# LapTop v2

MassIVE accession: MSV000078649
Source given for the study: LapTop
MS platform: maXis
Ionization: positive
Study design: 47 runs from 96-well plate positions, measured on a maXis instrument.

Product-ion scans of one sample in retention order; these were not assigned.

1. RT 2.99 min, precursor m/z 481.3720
481.3703:999|137.0910:85|122.0645:45|172.1184:44|259.1445:39|138.0952:36|265.1424:36|183.1203:34|123.0727:31|193.1058:31|281.2007:31|167.1074:31|169.0924:30|251.1723:30|282.1595:30|194.1166:29|210.1152:29|221.1118:29|253.1308:28|269.2019:28|271.1646:27|249.1679:27|267.2188:27|251.1352:27|250.1151:26|297.1810:26|165.1209:26|268.2220:26|239.1775:25|285.1718:25|151.1449:24|151.1035:24|147.0801:20|294.1528:20|139.0530:19|145.0971:19

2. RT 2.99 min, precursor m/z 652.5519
244.1844:999|213.2103:444|147.1098:328|369.2990:218|369.2730:197|181.0894:193|227.1526:176|245.1832:175|169.1746:160|130.0759:155|339.2573:155|193.1307:146|310.2851:146|309.1925:144|214.2146:140|311.2886:140|197.1743:138|335.2204:136|353.2805:136|185.2035:131|311.2169:131|267.2049:129|186.2134:127|321.2172:126|399.2787:126|365.2394:120|205.1232:118|367.3284:116|391.1979:116|505.1574:115|323.2138:111|367.2443:109|440.3611:109|184.0967:106|215.1262:106|455.8285:106

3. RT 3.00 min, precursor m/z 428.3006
184.1157:999|104.1317:421|125.0298:339|267.2188:334|233.1694:308|99.0047:250|428.3040:198|201.1373:190|425.3169:165|117.0957:163|125.1260:163|141.1039:158|410.2743:140|173.1358:127|206.1411:121|166.1014:120|116.0853:118|125.1474:112|149.0984:112|159.1576:112|407.2937:112|241.0577:109|102.1233:107|145.0981:105|129.1013:103|202.1010:103|325.1641:103|168.1086:102|282.1749:102|144.0875:100|155.0722:100|201.7845:100|100.9610:98|184.0455:98|235.1539:98|276.0651:96

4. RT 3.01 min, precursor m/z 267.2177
115.0770:999|141.0990:549|128.0886:524|129.0954:471|144.0860:425|131.0768:422|116.0860:289|170.1082:277|145.0939:268|117.0945:257|173.0964:236|187.1144:230|142.1050:225|171.0789:204|171.1158:204|203.1136:202|160.0867:191|127.0804:188|189.0907:179|265.1926:179|155.0844:173|188.0892:170|139.0856:161|161.0941:161|249.1663:157|157.0999:147|159.1138:145|169.0986:136|133.0903:134|189.1307:122|205.1261:115|105.0621:113|175.0784:113|130.1024:112|143.0771:112|201.0971:112

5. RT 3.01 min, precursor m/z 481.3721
137.0895:999|271.1535:849|122.0620:775|239.1717:672|193.1249:637|297.1717:551|223.1365:540|265.1411:528|267.2119:517|167.0782:511|194.1155:511|222.1129:511|285.1675:511|211.1177:505|165.1041:482|249.1694:471|265.1917:471|225.1490:459|251.1765:436|281.1938:436|221.1049:379|229.1321:368|279.1844:368|402.7396:368|184.1148:362|250.1340:356|265.2148:356|267.1635:356|148.1137:339|185.1199:333|183.1716:327|326.1806:327|49.9798:322|179.1260:316|268.2158:316|271.1708:316

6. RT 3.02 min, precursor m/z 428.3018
184.1115:999|125.0273:241|173.1306:148|117.0901:135|131.1131:130|175.1140:126|245.1915:123|189.1241:117|215.1913:113|104.1239:110|410.2753:106|216.1624:103|233.1664:103|157.0916:102|145.0943:100|105.1355:99|171.0977:93|209.1229:89|63.0196:88|165.1508:88|268.1283:88|137.0899:87|154.0976:87|184.1406:85|185.1310:84|331.2354:84|154.0753:80|181.1310:80|310.2014:80|113.0499:77|146.0991:77|286.2393:77|99.0009:75|115.0846:75|201.1363:75|206.1384:74

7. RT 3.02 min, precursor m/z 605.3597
445.2679:999|365.2190:650|265.1949:552|321.2130:552|189.0877:538|335.2130:531|337.2372:531|167.1039:510|355.2860:510|603.3349:419|157.1339:405|124.0795:398|366.2209:391|125.0472:384|165.0690:384|314.1401:377|203.1198:370|243.1107:370|573.3163:370|141.1263:363|240.1339:363|264.1801:363|267.2108:363|273.1139:363|341.1786:363|522.9156:363|151.1153:356|169.8217:356|181.1265:356|104.0231:349|197.1773:349|199.0947:349|261.1000:349|283.2148:349|167.1450:342|211.1170:342

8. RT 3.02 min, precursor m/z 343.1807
181.0869:999|341.2671:353|125.0484:346|110.0616:262|140.0803:230|323.2446:212|125.0843:204|138.0580:194|188.1136:172|144.9123:159|153.0851:159|218.1269:151|95.0295:149|235.1263:149|118.0669:144|161.0922:144|211.0483:141|103.0882:136|111.9090:134|97.0473:131|247.2301:131|123.0692:129|166.0644:129|191.1313:124|130.0667:121|164.1199:121|181.1238:121|209.0884:121|239.0473:121|105.0524:119|111.0607:119|112.8935:119|179.1195:119|183.1617:119|123.0316:116|131.1029:116

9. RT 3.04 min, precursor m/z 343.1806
181.0875:999|140.0751:305|125.0498:153|341.2612:147|153.0819:137|110.0590:131|182.0978:131|121.0852:126|105.0554:122|157.0991:110|107.0690:88|114.1224:88|175.0522:83|116.0831:82|117.0950:82|137.0526:80|138.0918:80|143.1202:80|90.0191:79|90.9859:79|188.1273:79|177.1237:77|146.1383:76|248.1316:76|97.0495:74|155.1003:74|163.1085:74|247.1615:74|115.0563:73|122.1335:73|184.1095:73|169.0711:71|219.2121:71|228.1370:71|341.2118:71|86.0765:70

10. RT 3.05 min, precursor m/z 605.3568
605.3484:999|320.1713:103|603.3093:75|590.3128:71|445.2738:64|381.2118:63|249.1630:62|207.1377:57|355.2721:55|211.0484:50|283.1980:47|309.9879:47|355.2411:45|321.2018:42|196.1736:41|275.1059:41|307.2119:41|140.1406:41|152.1095:40|155.0990:40|189.0962:40|255.1535:40|322.2218:40|381.7573:40|267.2148:39|359.2752:39|429.7490:39|165.1355:39|199.1149:39|333.2275:39|428.2620:39|181.1078:38|272.1880:38|382.1887:38|385.3052:38|425.4026:38

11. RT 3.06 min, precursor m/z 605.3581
189.1047:999|351.2756:899|397.2276:792|590.3557:779|323.2359:748|151.0762:603|367.3070:591|163.1181:584|443.2934:584|211.1311:553|463.2654:540|249.1818:496|445.3035:496|153.0979:484|398.2419:440|592.3571:434|323.1863:427|476.2302:415|167.1176:409|177.0831:409|364.2554:409|444.3043:409|296.2371:402|509.3756:402|376.2476:396|315.2029:390|181.1405:383|284.0666:383|369.3318:383|206.7745:377|303.1777:377|376.2746:377|352.3118:371|157.1051:364|229.1350:364|302.1848:364

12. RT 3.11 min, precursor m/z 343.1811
181.0777:999|153.0766:229|140.0678:218|125.0797:176|341.2437:164|182.0795:139|110.0528:104|199.0883:103|123.0247:102|137.0497:102|97.0434:99|108.0341:92|133.1207:89|183.1157:89|211.1095:85|105.0478:82|84.0306:72|243.2212:69|163.1021:68|235.1150:68|105.0889:66|202.1096:66|154.0858:64|325.0896:63|221.1443:62|139.1318:61|184.0625:61|132.0697:60|191.1207:60|263.1471:60|343.1791:60|122.0498:59|199.1510:59|158.1264:57|93.0447:56|244.1743:56

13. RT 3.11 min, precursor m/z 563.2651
323.1901:999|291.1602:834|365.1388:627|131.0706:532|267.2016:532|267.1570:497|189.0822:491|181.0787:449|221.0766:449|283.1983:449|307.1920:438|305.1823:426|219.2381:420|199.0946:414|321.1849:414|247.2039:378|299.1952:373|337.1569:367|138.9958:349|46.9729:337|145.0863:337|366.2161:337|103.0623:331|528.0787:331|168.1012:325|233.8513:325|325.2628:325|102.0651:319|263.1709:319|167.1011:314|202.8640:314|338.2167:314|531.5757:314|83.0835:307|174.0966:307|204.2031:307

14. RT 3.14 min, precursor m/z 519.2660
281.1866:999|295.1991:776|291.1696:749|293.1835:605|299.1245:592|181.0784:578|219.1410:546|175.1033:526|267.2054:519|289.1475:473|307.2110:434|265.1880:421|277.1631:401|419.2584:401|117.0512:381|189.1168:381|294.9741:375|147.0668:368|167.0934:368|249.1958:361|259.1871:361|178.1000:355|123.0711:348|179.1445:348|149.0800:342|219.1093:342|279.0772:342|405.2461:342|137.0823:335|157.8816:335|231.1022:335|244.0603:335|279.1999:335|504.2794:335|143.0712:329|174.0969:329

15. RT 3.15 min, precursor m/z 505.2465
505.2523:999|265.2078:479|267.2223:352|279.1889:293|133.1375:202|111.1024:200|265.1638:189|131.0827:187|281.2003:183|292.1885:175|307.2179:173|233.1313:169|341.1947:152|156.1563:146|121.1334:144|181.0954:144|321.1158:127|438.3073:123|151.0775:121|121.0944:117|133.1031:117|169.0953:117|170.0872:117|239.1145:117|147.0753:114|139.1117:112|148.0731:112|255.1532:112|263.1933:112|341.2535:110|365.1760:110|127.1195:108|221.1824:108|299.1298:108|156.1043:106|173.1761:106

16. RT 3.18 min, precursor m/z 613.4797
181.0877:999|353.2712:513|369.3073:293|267.2124:292|370.3032:196|98.0532:170|367.2817:164|167.1098:150|367.2570:148|205.1224:134|265.1984:134|149.0934:132|352.2877:131|325.2254:123|121.0876:121|151.1107:119|349.2339:119|389.1683:119|132.1367:118|179.1071:116|177.0923:113|379.3838:112|182.0931:110|452.2165:108|151.0692:105|161.0951:105|371.2990:105|185.1609:104|319.2510:102|343.1593:100|325.2699:99|209.1234:97|166.1314:96|351.3021:96|187.1117:92|234.1216:92

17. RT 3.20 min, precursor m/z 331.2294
195.1060:999|178.1039:997|165.0947:819|166.1008:728|137.0793:719|221.1277:691|181.0900:668|211.1058:619|199.1066:602|227.0978:583|153.0903:581|152.0840:553|167.1085:520|193.0959:490|253.1568:462|115.0680:458|169.0895:458|210.0970:422|223.1053:422|237.1245:406|209.1238:399|141.0891:385|202.1069:364|253.1241:352|238.1307:350|154.1035:345|189.0967:343|238.0974:334|213.1245:324|197.0881:322|224.1170:320|183.1039:308|219.1106:306|221.0876:303|177.0941:301|194.0984:296

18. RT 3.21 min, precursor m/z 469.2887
191.1088:999|151.0628:213|175.1138:205|181.0794:205|192.1083:205|467.3292:200|307.1743:177|325.1830:169|267.1947:168|159.1126:149|149.0835:136|311.1869:128|451.3362:126|249.1801:125|451.2932:123|173.0938:121|165.0847:113|411.2689:113|226.0933:107|433.2214:102|203.1012:97|231.1415:97|131.9565:96|289.1563:94|281.1676:93|225.0928:90|266.1902:90|308.1714:90|452.3792:90|152.9887:88|246.9079:88|223.1755:85|226.2130:85|319.1444:85|137.0697:83|152.0481:83

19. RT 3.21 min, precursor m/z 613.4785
181.0757:999|369.2796:949|267.1942:788|367.2607:353|369.2407:324|367.2222:274|268.1996:270|353.2360:256|167.0955:247|182.0793:197|325.2458:197|137.0758:193|370.2845:168|200.1354:163|311.2268:163|307.1985:161|237.1020:159|123.0708:154|147.1401:147|176.1053:145|402.1671:145|99.0277:143|165.1130:143|119.8791:138|121.1189:136|122.0530:134|344.0902:134|353.4297:134|263.1201:131|266.8849:131|189.1174:129|271.1314:129|383.2609:129|84.1118:127|156.0091:127|187.1100:127

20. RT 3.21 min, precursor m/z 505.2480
267.1950:999|265.1786:271|181.0771:193|137.1153:133|177.1911:128|265.1484:126|137.0834:94|133.1165:92|255.0583:86|209.1839:80|249.1834:80|167.0908:67|121.1452:62|159.0991:60|353.1420:60|105.0880:59|221.0766:58|121.1157:57|168.0868:56|292.3289:56|79.9890:55|135.1008:55|201.1184:55|106.0913:54|191.1025:54|265.1141:54|284.1992:54|203.0605:53|191.0612:52|134.1263:51|157.1209:51|162.0487:50|195.1454:50|220.0570:50|221.1452:50|295.1509:50

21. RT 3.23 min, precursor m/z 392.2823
260.2025:999|172.0942:164|189.1036:164|261.2061:160|167.1064:156|181.0781:104|186.1160:104|173.0977:99|160.0952:94|188.0934:94|253.0951:73|199.1328:71|147.1304:69|153.0994:69|161.0980:69|104.0864:68|119.0577:68|174.1061:67|159.1570:66|215.0563:65|232.1606:65|237.2667:64|113.0482:62|202.1148:62|200.1367:61|123.1379:60|157.1176:59|254.1054:59|129.0641:58|191.1248:58|242.1933:58|249.2063:58|262.2064:58|123.1666:57|137.0962:57|138.0580:57

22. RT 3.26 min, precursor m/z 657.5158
181.0954:999|151.0802:373|182.0963:321|267.2247:280|369.3175:255|155.1137:214|285.2242:211|137.1010:209|152.0784:196|153.0937:194|351.3023:168|289.1571:164|393.3017:164|639.4522:153|343.0080:142|175.1201:138|295.1510:138|83.9808:136|279.2939:136|317.1970:136|411.3284:136|419.2527:136|329.2271:134|181.1225:132|237.1560:132|301.1105:132|81.9629:129|313.1699:129|205.1059:123|298.1902:123|481.3320:121|138.0720:119|141.1022:119|145.0987:119|149.1001:119|196.1225:119

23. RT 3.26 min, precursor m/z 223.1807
109.0923:999|201.1336:877|219.1498:877|157.0964:775|173.0635:744|107.1123:662|207.1859:642|198.1623:622|113.0722:602|146.0777:602|149.1389:602|115.0772:591|171.1308:581|133.0999:571|133.1320:571|179.0880:561|145.0896:551|147.0842:551|167.0732:551|105.9925:540|129.0474:540|137.1313:530|70.0589:510|103.0951:510|144.1375:510|161.1357:510|167.1467:510|200.1408:510|136.1619:500|179.2184:500|221.1936:500|109.0221:489|111.0416:489|117.0944:479|202.8310:479|208.1962:479

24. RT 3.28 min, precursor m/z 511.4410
267.2135:999|181.0878:462|268.2168:161|182.0894:63|153.0861:31

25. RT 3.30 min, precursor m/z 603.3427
181.1179:999|363.2321:963|209.1156:926|393.2530:781|440.2113:736|265.1032:718|181.0739:700|138.0524:672|319.2286:672|181.0980:663|307.2063:636|341.2510:609|341.1866:600|355.2271:590|285.1765:572|367.2612:563|213.1940:545|234.1552:536|235.1848:536|279.2018:536|601.3639:536|309.2144:527|390.2405:527|157.0801:518|217.0761:518|223.0644:518|267.1976:509|189.1611:500|337.2274:500|109.0857:491|173.1596:491|84.9279:482|95.1025:482|275.1625:482|289.1913:482|304.2169:482

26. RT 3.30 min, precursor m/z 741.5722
133.1216:999|191.1729:712|137.1163:599|209.1863:513|149.1547:225|135.1011:159|210.1871:134|165.1534:119|134.1245:117|173.1598:105|192.1738:92|107.1022:86|121.1190:85|109.0813:83|367.2630:72|163.1738:63|138.1207:63|369.2789:61|174.1611:59|123.0967:56|409.2774:51|369.2393:50|164.1752:47|217.1214:46|147.1380:44|151.1332:43|105.0899:42|117.0861:42|393.2477:39|150.1605:37|122.1225:33|121.0816:33|149.1153:31

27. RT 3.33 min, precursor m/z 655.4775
393.2598:999|285.1834:360|394.2600:283|391.2392:92|151.0660:77|395.2696:65|181.0831:62|286.1830:61|265.1591:38|397.2994:37|271.2012:34|189.1279:32|123.1022:32|133.0967:31|172.1283:30

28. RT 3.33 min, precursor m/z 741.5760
133.1249:999|137.1183:830|135.1047:654|191.1803:524|181.0842:374|411.2946:374|167.0984:342|479.3113:339|285.1803:329|205.1214:325|193.1236:319|173.0891:312|409.2904:312|163.1738:293|209.1955:283|475.3294:280|368.2797:270|465.3218:270|149.1596:254|481.2873:254|147.1453:250|190.0989:244|393.2495:238|387.1892:231|149.0867:228|217.1259:228|276.1873:221|367.2830:218|131.1098:215|99.0886:211|236.1826:211|92.1286:208|95.9896:202|145.0875:202|255.2031:202|381.2487:202

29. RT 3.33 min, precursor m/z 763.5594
393.2589:999|181.0819:959|604.3138:564|503.2464:542|395.2715:535|395.2463:428|394.2560:424|175.1075:354|502.2721:302|191.0638:291|504.2504:284|205.1302:280|269.1278:280|391.2354:280|193.0909:273|248.1430:262|270.8398:262|304.1537:262|476.3260:254|344.2093:247|185.1199:243|425.2177:243|240.1916:236|188.1409:229|501.2769:229|603.1691:229|327.1559:221|453.3451:221|95.0528:217|203.0903:217|193.0688:214|349.1523:214|373.7841:214|431.2257:214|603.3154:214|123.0656:206

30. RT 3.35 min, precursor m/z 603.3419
603.3444:999|181.0914:272|440.2488:200|441.2542:132|185.0845:95|307.2250:90|351.2666:78|393.2823:70|207.1206:63|140.0810:63|185.1171:63|321.2080:60|197.1293:56|267.2206:56|309.2360:55|425.2165:54|257.1499:54|227.1742:52|275.2060:52|442.2558:52|109.0873:51|321.2456:50|339.2477:50|182.0952:49|137.1311:49|600.4982:49|360.2056:48|184.1157:47|137.0911:47|319.1904:47|165.0909:45|339.1725:45|309.1642:44|340.2889:44|323.2188:43|225.0749:43
